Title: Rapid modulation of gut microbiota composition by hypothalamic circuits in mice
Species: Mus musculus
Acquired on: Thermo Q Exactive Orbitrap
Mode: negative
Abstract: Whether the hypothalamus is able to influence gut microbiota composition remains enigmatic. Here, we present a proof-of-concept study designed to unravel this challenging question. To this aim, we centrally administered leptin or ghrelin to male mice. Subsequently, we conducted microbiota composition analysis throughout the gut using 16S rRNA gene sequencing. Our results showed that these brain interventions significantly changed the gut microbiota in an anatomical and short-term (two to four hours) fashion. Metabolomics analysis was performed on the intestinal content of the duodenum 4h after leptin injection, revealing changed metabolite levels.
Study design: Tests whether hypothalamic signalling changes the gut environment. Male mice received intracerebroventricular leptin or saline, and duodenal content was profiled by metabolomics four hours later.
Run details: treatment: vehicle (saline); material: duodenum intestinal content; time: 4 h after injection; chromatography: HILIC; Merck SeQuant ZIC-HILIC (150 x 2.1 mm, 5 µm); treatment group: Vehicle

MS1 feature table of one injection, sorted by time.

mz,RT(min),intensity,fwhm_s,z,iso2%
157.0377,10.39,9.6e4,51,-,-
100.9346,10.39,8.6e4,16,-,-
88.0045,10.39,8.5e4,83,-,-
202.1094,10.39,8.0e4,38,-,-
122.9769,10.39,7.5e4,67,-,-
206.0464,10.39,7.4e4,41,-,-
213.0179,10.39,5.9e4,31,-,-
196.0551,10.39,5.7e4,38,-,-
297.2432,10.39,4.8e4,25,-,-
185.0574,10.39,3.8e4,44,-,-
279.2328,10.45,4.0e5,51,1,-
146.0834,10.45,3.4e5,16,-,-
137.1057,10.45,1.8e5,64,-,-
529.2616,10.45,1.7e5,16,-,-
196.0750,10.45,1.5e5,13,-,-
91.0182,10.45,8.9e4,118,-,-
154.0157,10.45,8.3e4,47,-,-
302.1359,10.45,7.4e4,28,-,-
531.2774,10.45,6.6e4,16,-,-
198.0715,10.45,6.0e4,38,-,-
134.8959,10.45,5.0e4,13,-,-
63.9925,10.45,4.8e4,51,-,-
68.9958,10.50,3.9e5,19,-,-
128.9608,10.50,3.8e5,22,-,-
614.3172,10.50,2.4e5,22,-,-
125.0005,10.50,1.2e5,38,-,-
125.0369,10.50,1.1e5,22,-,-
277.0862,10.50,9.8e4,13,-,-
373.1729,10.50,8.4e4,22,-,-
135.0464,10.50,8.3e4,64,-,-
225.0737,10.50,7.7e4,19,-,-
217.0656,10.50,7.1e4,13,-,-
176.0395,10.50,5.7e4,54,-,-
132.0314,10.50,3.9e4,13,-,-
135.0311,10.55,3.9e5,28,-,-
91.0275,10.55,3.8e5,70,-,-
190.0188,10.55,3.2e5,22,-,-
80.9656,10.55,2.7e5,13,-,-
315.1674,10.55,2.1e5,16,-,-
615.3174,10.55,1.6e5,13,-,-
112.0417,10.55,1.4e5,22,-,-
204.0671,10.55,1.3e5,41,-,-
605.2936,10.55,1.2e5,13,-,-
147.0134,10.55,1.0e5,41,-,-
457.2417,10.55,9.7e4,35,-,-
460.2408,10.55,9.3e4,16,-,-
192.0675,10.55,8.2e4,51,-,-
126.9063,10.55,7.6e4,32,-,-
138.0321,10.55,6.2e4,63,-,-
162.0572,10.55,5.0e4,32,-,-
165.0567,10.55,4.8e4,54,-,-
244.1303,10.60,7.9e5,13,-,-
274.1404,10.60,5.7e5,16,-,-
258.1457,10.60,5.1e5,19,-,-
178.0519,10.60,4.3e5,47,-,-
301.1517,10.60,3.7e5,19,-,-
177.0413,10.60,3.3e5,73,-,-
163.0412,10.60,2.4e5,41,-,-
154.9997,10.60,1.9e5,41,-,-
172.0262,10.60,1.1e5,50,-,-
218.1038,10.60,8.5e4,67,-,-
73.9707,10.60,3.3e4,16,-,-
151.0272,10.66,4.5e5,67,-,-
73.0296,10.66,8.5e4,16,-,-
188.0572,10.66,7.5e4,48,-,-
255.2327,10.66,5.3e4,48,-,-
181.0515,10.66,5.2e4,35,-,-
202.0365,10.66,3.8e4,16,-,-
118.9320,10.71,9.3e5,16,-,-
203.1042,10.71,4.0e5,13,-,-
120.9290,10.71,3.4e5,13,-,-
90.9801,10.71,2.9e5,19,-,-
286.8531,10.71,1.4e5,10,-,-
90.9932,10.71,1.3e5,38,-,-
145.9509,10.71,1.1e5,16,-,-
428.2149,10.71,1.0e5,19,-,-
202.8928,10.71,8.6e4,13,-,-
248.0777,10.71,8.2e4,86,-,-
190.0516,10.71,7.2e4,48,-,-
206.0828,10.71,6.4e4,48,-,-
221.0305,10.71,5.1e4,51,-,-
271.2275,10.71,4.9e4,25,-,-
170.9979,10.76,7.0e5,13,-,-
466.8026,10.76,6.0e5,13,-,-
632.7294,10.76,4.0e5,13,-,-
550.7631,10.76,3.9e5,13,-,-
185.0939,10.76,3.2e5,54,-,-
172.9865,10.76,2.2e5,13,-,-
152.9873,10.76,1.4e5,13,-,-
280.9080,10.76,1.1e5,16,-,-
84.9697,10.76,7.2e4,13,-,-
364.8699,10.76,7.1e4,13,-,-
187.0733,10.76,6.1e4,48,-,-
154.0587,10.82,2.9e5,83,-,-
90.9964,10.82,1.5e5,90,-,-
165.0760,10.82,1.3e5,64,-,-
243.1713,10.82,7.9e4,70,-,-
210.0778,10.82,4.2e4,26,-,-
297.1130,10.82,3.6e4,22,-,-
68.9957,10.87,2.2e5,13,-,-
206.0676,10.87,6.4e4,51,-,-
224.0780,10.92,6.2e5,26,-,-
163.0259,10.92,6.1e5,83,1,-
124.0415,10.92,2.1e5,99,-,-
231.0990,10.92,2.0e5,26,-,-
125.0056,10.98,8.5e5,13,-,-
134.0485,10.98,5.6e5,568,-,-
191.9956,10.98,5.5e5,13,-,-
227.1406,10.98,7.5e4,32,-,-
401.1303,11.03,5.7e5,10,-,-
144.9246,11.03,1.1e5,16,-,-
311.2227,11.03,8.2e4,92,-,-
150.0407,11.03,4.8e4,92,-,-
130.0522,11.08,7.7e5,22,-,-
379.0825,11.08,7.5e5,10,-,-
160.0626,11.08,7.3e5,13,-,-
238.9786,11.08,4.9e5,13,-,-
455.1014,11.08,4.2e5,13,-,-
442.2303,11.08,1.7e5,22,-,-
98.9498,11.08,1.5e5,16,-,-
90.9835,11.08,1.2e5,35,-,-
169.0517,11.08,1.2e5,13,-,-
249.9423,11.08,1.0e5,13,-,-
233.9303,11.08,9.1e4,13,-,-
226.9968,11.08,7.5e4,29,-,-
140.0366,11.08,5.8e4,82,-,-
117.0571,11.08,4.0e4,29,-,-
105.0205,11.14,9.4e5,16,-,-
126.9372,11.14,9.0e5,16,-,-
375.1886,11.14,8.4e5,19,-,-
72.0092,11.14,7.8e5,13,-,-
149.0465,11.14,7.6e5,13,-,-
140.9873,11.14,7.2e5,13,-,-
128.9343,11.14,6.2e5,16,-,-
115.0050,11.14,6.0e5,32,-,-
357.1781,11.14,5.9e5,9,-,-
500.2466,11.14,5.9e5,9,-,-
242.0522,11.14,5.4e5,13,-,-
122.0594,11.14,5.2e5,13,-,-
386.2046,11.14,5.1e5,13,-,-
187.9426,11.14,4.1e5,16,-,-
190.0188,11.14,3.5e5,19,-,-
232.9315,11.14,3.4e5,16,-,-
259.0911,11.14,2.9e5,9,-,-
372.1890,11.14,2.4e5,32,-,-
82.9546,11.14,2.4e5,13,-,-
191.0205,11.14,2.4e5,13,-,-
332.1464,11.14,2.3e5,16,-,-
203.9373,11.14,2.1e5,16,-,-
432.2101,11.14,2.1e5,9,-,-
483.2566,11.14,2.0e5,13,-,-
286.1407,11.14,2.0e5,13,-,-
71.0139,11.14,2.0e5,19,-,-
359.1936,11.14,2.0e5,16,-,-
217.1198,11.14,1.9e5,16,-,-
373.1736,11.14,1.8e5,16,-,-
171.0785,11.14,1.7e5,13,-,-
229.9376,11.14,1.7e5,16,-,-
172.9587,11.14,1.7e5,19,-,-
244.1302,11.14,1.6e5,13,-,-
402.1997,11.14,1.6e5,13,-,-
457.2412,11.14,1.5e5,9,-,-
262.0566,11.14,1.3e5,19,-,-
514.2833,11.14,1.3e5,16,-,-
145.0518,11.14,1.3e5,29,-,-
430.2306,11.14,1.3e5,13,-,-
72.9932,11.14,1.2e5,9,-,-
191.0569,11.14,1.2e5,9,-,-
359.1577,11.14,1.1e5,13,-,-
130.9312,11.14,1.1e5,25,-,-
91.0132,11.14,9.5e4,19,-,-
73.0296,11.14,9.0e4,35,-,-
103.0048,11.14,8.6e4,22,-,-
163.0623,11.14,8.5e4,22,-,-
186.9347,11.14,8.2e4,22,-,-
205.0359,11.14,7.9e4,25,-,-
138.0208,11.14,7.7e4,32,-,-
84.0096,11.14,7.3e4,22,-,-
389.2043,11.14,6.8e4,19,-,-
267.9524,11.14,5.7e4,29,-,-
390.8702,11.14,5.6e4,25,-,-
139.0048,11.14,4.3e4,25,-,-
148.0450,11.19,8.9e5,32,-,-
433.1941,11.19,5.5e5,9,-,-
243.0180,11.19,5.0e5,13,-,-
301.1517,11.19,1.7e5,16,-,-
215.1403,11.19,1.7e5,16,-,-
133.0203,11.19,1.7e5,19,-,-
416.2150,11.19,1.4e5,25,-,-
543.2772,11.19,1.1e5,19,-,-
154.9998,11.19,7.5e4,19,-,-
91.0210,11.19,6.6e4,92,-,-
88.0045,11.19,5.3e4,51,-,-
210.0705,11.19,5.3e4,25,-,-
144.9930,11.19,5.0e4,29,-,-
444.2095,11.19,4.0e4,25,-,-
221.0670,11.24,2.1e5,16,-,-
89.0443,11.29,7.1e5,13,-,-
91.0278,11.29,3.8e5,74,-,-
283.1133,11.29,3.2e5,13,-,-
346.1623,11.29,2.7e5,13,-,-
214.0243,11.29,1.7e5,13,-,-
172.0624,11.29,6.1e4,19,-,-
158.0470,11.29,5.0e4,93,-,-
289.0677,11.29,5.0e4,48,-,-
173.0940,11.35,4.3e5,19,1,-
267.0718,11.35,2.4e5,16,-,-
230.1151,11.35,2.3e5,13,-,-
229.1559,11.35,1.4e5,57,-,-
144.0677,11.35,1.4e5,57,-,-
192.0676,11.35,3.7e4,25,-,-
221.0607,11.40,6.1e5,10,-,-
201.0081,11.40,5.8e5,16,-,-
187.1096,11.40,5.4e5,48,1,-
78.9593,11.40,4.6e5,13,-,-
388.1841,11.40,3.5e5,19,-,-
182.9978,11.40,2.6e5,22,-,-
361.1729,11.40,2.4e5,16,-,-
156.9917,11.40,2.4e5,13,-,-
178.9737,11.40,2.2e5,19,-,-
469.2410,11.40,1.3e5,16,-,-
66.0097,11.40,1.1e5,41,-,-
91.0159,11.40,1.0e5,38,-,-
96.0099,11.40,7.3e4,29,-,-
229.0058,11.40,7.3e4,22,-,-
213.1249,11.40,5.5e4,54,-,-
403.3069,11.40,5.0e4,73,-,-
254.9816,11.45,7.7e5,13,-,-
68.9958,11.45,3.6e5,77,-,-
201.1251,11.45,3.6e5,57,-,-
86.0000,11.45,3.0e5,45,-,-
331.1624,11.45,2.3e5,10,-,-
132.8691,11.45,2.1e5,13,-,-
218.9646,11.45,1.7e5,16,-,-
171.0786,11.45,1.5e5,16,-,-
169.0516,11.45,1.2e5,13,-,-
102.0206,11.45,1.0e5,134,-,-
178.9780,11.45,7.0e4,29,-,-
146.9398,11.45,6.6e4,41,-,-
146.0835,11.45,3.8e4,25,-,-
73.9708,11.45,3.6e4,16,-,-
168.0287,11.56,9.7e5,13,-,-
112.9904,11.61,9.7e5,23,-,-
102.9578,11.61,6.1e5,26,-,-
112.9816,11.61,5.4e5,19,-,-
135.0324,11.61,4.6e5,55,-,-
532.0202,11.61,4.2e5,10,-,-
157.0128,11.61,3.9e5,35,-,-
330.9634,11.61,3.2e5,13,-,-
466.9389,11.61,2.4e5,13,-,-
104.9550,11.61,1.8e5,19,-,-
306.9191,11.61,1.7e5,16,-,-
170.9453,11.61,1.5e5,16,-,-
246.9602,11.61,7.8e4,26,-,-
91.9906,11.61,7.8e4,38,-,-
792.8625,11.67,6.3e5,13,-,-
622.8926,11.67,4.7e5,13,-,-
690.8815,11.67,4.6e5,13,-,-
860.8511,11.67,4.6e5,13,-,-
127.0026,11.67,3.3e5,16,-,-
414.0431,11.67,2.7e5,19,-,-
262.9758,11.67,2.1e5,13,-,-
84.9912,11.67,1.9e5,19,-,-
238.9320,11.67,1.8e5,16,-,-
62.2413,11.67,1.7e5,16,-,-
398.9512,11.67,1.7e5,16,-,-
482.0306,11.67,1.7e5,10,-,-
374.9069,11.67,1.2e5,13,-,-
79.2388,11.67,1.1e5,13,-,-
250.9759,11.67,9.3e4,22,-,-
194.9893,11.67,8.6e4,16,-,-
523.0886,11.72,6.7e5,10,-,-
341.1094,11.72,5.0e5,19,-,-
591.0770,11.72,3.2e5,10,-,-
113.0195,11.72,2.9e5,16,-,-
112.9946,11.72,2.3e5,13,-,-
112.9558,11.72,2.2e5,16,-,-
112.9783,11.72,2.1e5,19,-,-
180.9851,11.72,1.2e5,16,-,-
113.0028,11.72,1.1e5,16,-,-
221.0670,11.72,8.5e4,16,-,-
206.0675,11.72,7.1e4,32,-,-
265.9500,11.72,6.3e4,22,-,-
197.9638,11.72,6.1e4,32,-,-
224.9997,11.77,9.8e4,22,-,-
347.0595,11.77,6.1e4,48,-,-
402.2946,11.77,5.6e4,119,-,-
109.0420,11.77,4.9e4,96,-,-
323.0286,11.83,6.7e5,13,-,-
127.0525,11.83,3.6e5,10,-,-
391.0158,11.83,3.0e5,13,-,-
199.9700,11.88,4.8e5,10,-,-
129.9769,11.93,6.0e5,16,-,-
230.0397,11.93,5.2e4,19,-,-
189.0137,11.99,9.6e5,10,-,-
164.0398,11.99,5.2e5,13,-,-
74.0249,11.99,4.9e5,19,-,-
346.0559,11.99,4.7e5,51,-,-
226.0395,11.99,3.6e5,16,-,-
193.0361,11.99,3.6e5,32,-,-
91.0270,11.99,3.2e5,23,-,-
401.2915,11.99,2.1e5,170,-,-
269.0876,11.99,2.1e5,16,-,-
307.9979,11.99,1.1e5,13,-,-
124.0085,11.99,8.0e4,55,-,-
331.1623,11.99,6.9e4,26,-,-
99.0095,11.99,4.8e4,61,-,-
397.2599,11.99,4.8e4,113,-,-
98.9498,11.99,4.6e4,52,-,-
227.1408,11.99,4.1e4,42,-,-
138.0321,11.99,3.6e4,42,-,-
194.0830,11.99,3.6e4,81,-,-
113.0370,12.04,7.3e5,13,-,-
201.0888,12.04,5.6e5,10,-,-
217.0834,12.04,3.9e5,10,-,-
234.0557,12.04,3.1e5,10,-,-
240.0106,12.04,2.7e5,13,-,-
267.0208,12.04,1.8e5,13,-,-
260.1250,12.04,1.4e5,10,-,-
66.0097,12.04,1.2e5,93,-,-
182.9808,12.04,1.1e5,148,-,-
171.0786,12.04,9.8e4,61,-,-
281.2486,12.04,8.1e4,68,-,-
72.0091,12.04,8.0e4,13,-,-
297.2436,12.04,4.8e4,100,-,-
160.0449,12.04,4.3e4,61,-,-
84.9437,12.04,3.0e4,39,-,-
192.0675,12.04,2.7e4,52,-,-
195.0517,12.10,7.7e5,93,-,-
213.0081,12.10,7.5e5,10,-,-
149.0465,12.10,6.1e5,16,-,-
137.0419,12.10,3.9e5,13,-,-
131.0363,12.10,3.0e5,35,-,-
238.9942,12.10,1.3e5,19,-,-
185.0231,12.10,1.2e5,13,-,-
140.0365,12.10,7.6e4,55,-,-
126.9063,12.10,5.9e4,39,-,-
141.0206,12.10,5.1e4,29,-,-
115.0162,12.10,3.7e4,52,-,-
283.2642,12.10,3.2e4,22,-,-
207.0451,12.15,4.2e5,13,-,-
566.2770,12.15,2.5e5,16,-,-
200.0185,12.15,1.3e5,13,-,-
361.1731,12.15,1.3e5,16,-,-
212.0418,12.15,8.9e4,16,-,-
222.0000,12.15,8.0e4,13,-,-
85.0300,12.15,4.9e4,13,-,-
162.9835,12.15,4.4e4,77,-,-
166.0155,12.15,4.0e4,35,-,-
242.1149,12.20,2.8e5,13,-,-
347.1574,12.20,2.3e5,13,-,-
400.1838,12.20,7.0e4,13,-,-
302.1360,12.20,6.1e4,13,-,-
227.1040,12.20,2.9e4,23,-,-
168.0676,12.20,2.6e4,29,-,-
399.2753,12.26,7.3e5,217,-,-
216.0994,12.26,4.5e5,19,-,-
165.0414,12.26,4.1e5,135,-,-
566.1573,12.26,2.8e5,13,-,-
617.1564,12.26,2.1e5,10,-,-
539.1375,12.26,2.0e5,13,-,-
403.3069,12.26,4.4e4,48,-,-
258.9155,12.26,4.0e4,26,-,-
73.9707,12.26,3.7e4,97,-,-
124.0164,12.26,3.3e4,26,-,-
475.2145,12.26,3.2e4,16,-,-
359.1685,12.31,7.8e5,13,-,-
68.9958,12.31,3.6e5,13,-,-
86.0001,12.31,3.3e5,93,-,-
218.9639,12.31,2.6e5,42,-,-
172.9587,12.31,2.0e5,42,-,-
375.2754,12.31,1.4e5,214,-,-
142.9828,12.31,1.3e5,45,-,-
174.0029,12.31,6.8e4,42,-,-
388.1839,12.31,6.2e4,42,-,-
229.0112,12.31,5.6e4,29,-,-
191.0205,12.31,5.1e4,84,-,-
311.2229,12.31,4.9e4,113,-,-
262.9892,12.31,4.8e4,22,-,-
130.9587,12.31,4.6e4,42,-,-
172.0990,12.31,4.0e4,22,-,-
327.2542,12.31,3.7e4,84,-,-
91.0974,12.31,3.6e4,42,-,-
154.9484,12.31,3.1e4,16,-,-
182.9229,12.31,3.0e4,71,-,-
82.9465,12.31,3.0e4,26,-,-
124.9562,12.31,2.6e4,22,-,-
215.0334,12.36,5.5e5,13,-,-
202.0841,12.36,4.4e5,10,-,-
90.9807,12.36,4.0e5,36,-,-
247.0935,12.36,2.7e5,13,-,-
317.1468,12.36,1.9e5,16,-,-
83.0256,12.36,1.5e5,90,-,-
208.9352,12.36,9.4e4,23,-,-
96.0099,12.36,7.4e4,164,-,-
185.0132,12.36,5.0e4,29,-,-
173.0100,12.36,4.9e4,125,-,-
162.0785,12.36,4.0e4,32,-,-
91.0273,12.42,3.9e5,19,-,-
235.9539,12.42,2.2e5,26,-,-
